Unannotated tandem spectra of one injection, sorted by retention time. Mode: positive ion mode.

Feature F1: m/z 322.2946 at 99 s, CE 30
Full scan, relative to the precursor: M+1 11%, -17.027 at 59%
above 30% of base peak: 299.0610, 211.0464. 10-30%: 281.0499, 274.1672, 211.0586, 161.8199, 89.0600, 71.9215. below 10%: 63.0116.

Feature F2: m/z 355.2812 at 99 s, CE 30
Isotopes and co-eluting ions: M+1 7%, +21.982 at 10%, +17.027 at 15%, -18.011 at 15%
above 30% of base peak: 355.2809, 285.0089, 211.7528, 73.0473. 10-30%: 335.3349, 302.9087, 299.0263, 91.0576.

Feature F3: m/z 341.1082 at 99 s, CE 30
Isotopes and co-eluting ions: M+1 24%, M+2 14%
above 30% of base peak: 299.0613, 210.0658, 210.0529. below 10%: 305.9257.

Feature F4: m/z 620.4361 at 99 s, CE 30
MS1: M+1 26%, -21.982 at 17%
above 30% of base peak: 210.1977, 210.1852. 10-30%: 334.0914, 308.3448, 168.7925, 153.0148, 89.0602, 57.0705. below 10%: 271.1704, 213.9893, 152.8878, 135.0486.

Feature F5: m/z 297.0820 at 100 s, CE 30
above 30% of base peak: 281.0500, 211.0497. 10-30%: 283.0297, 211.0394, 100.0758. below 10%: 166.9135, 139.1346, 51.9087.

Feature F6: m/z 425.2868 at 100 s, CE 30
above 30% of base peak: 425.2858, 211.0305. 10-30%: 420.8121, 222.8105, 218.2166, 211.0432, 147.9594, 89.0601. below 10%: 180.8183, 161.1595, 88.9303, 55.0630.

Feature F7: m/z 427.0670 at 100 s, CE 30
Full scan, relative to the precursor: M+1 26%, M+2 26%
above 30% of base peak: 380.3372, 335.9512, 323.1651, 293.9231, 220.9099, 133.0856, 123.8821.

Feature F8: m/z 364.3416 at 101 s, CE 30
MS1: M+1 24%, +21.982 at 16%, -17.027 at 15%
above 30% of base peak: 213.9273, 151.0963, 89.0601. 10-30%: 287.9879, 228.7861, 72.8960.

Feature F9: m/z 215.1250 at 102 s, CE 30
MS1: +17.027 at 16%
above 30% of base peak: 215.1250, 210.9712. below 10%: 66.9159.

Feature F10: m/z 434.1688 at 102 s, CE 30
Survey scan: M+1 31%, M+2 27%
above 30% of base peak: 210.9929, 210.9688, 210.9503, 175.9996, 137.0977, 110.9406, 89.0374. 10-30%: 105.0593, 59.0241.

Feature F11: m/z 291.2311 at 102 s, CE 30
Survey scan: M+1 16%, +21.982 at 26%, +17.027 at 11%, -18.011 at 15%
above 30% of base peak: 291.2299, 267.9384, 255.2106, 208.9157, 207.8994, 149.1321, 109.1013, 95.0859, 89.0602, 85.1018, 71.0861, 61.8911, 57.0704.

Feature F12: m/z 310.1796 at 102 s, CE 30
above 30% of base peak: 310.1792, 228.1018, 211.0999, 211.0872, 149.0229. 10-30%: 211.1100, 64.9170.

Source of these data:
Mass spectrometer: Thermo Q Exactive HF-X Orbitrap
Study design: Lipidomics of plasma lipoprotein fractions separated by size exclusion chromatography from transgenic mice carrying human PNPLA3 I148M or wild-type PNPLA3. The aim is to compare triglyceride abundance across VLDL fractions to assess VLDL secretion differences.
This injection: run type: pooled QC; method: reversed phase C30, polarity switching; chromatography: Reversed phase; Thermo Accucore C30 (150 x 2.1 mm, 2.6 µm); material: Blood (plasma); sec fraction: QC Pool
Title: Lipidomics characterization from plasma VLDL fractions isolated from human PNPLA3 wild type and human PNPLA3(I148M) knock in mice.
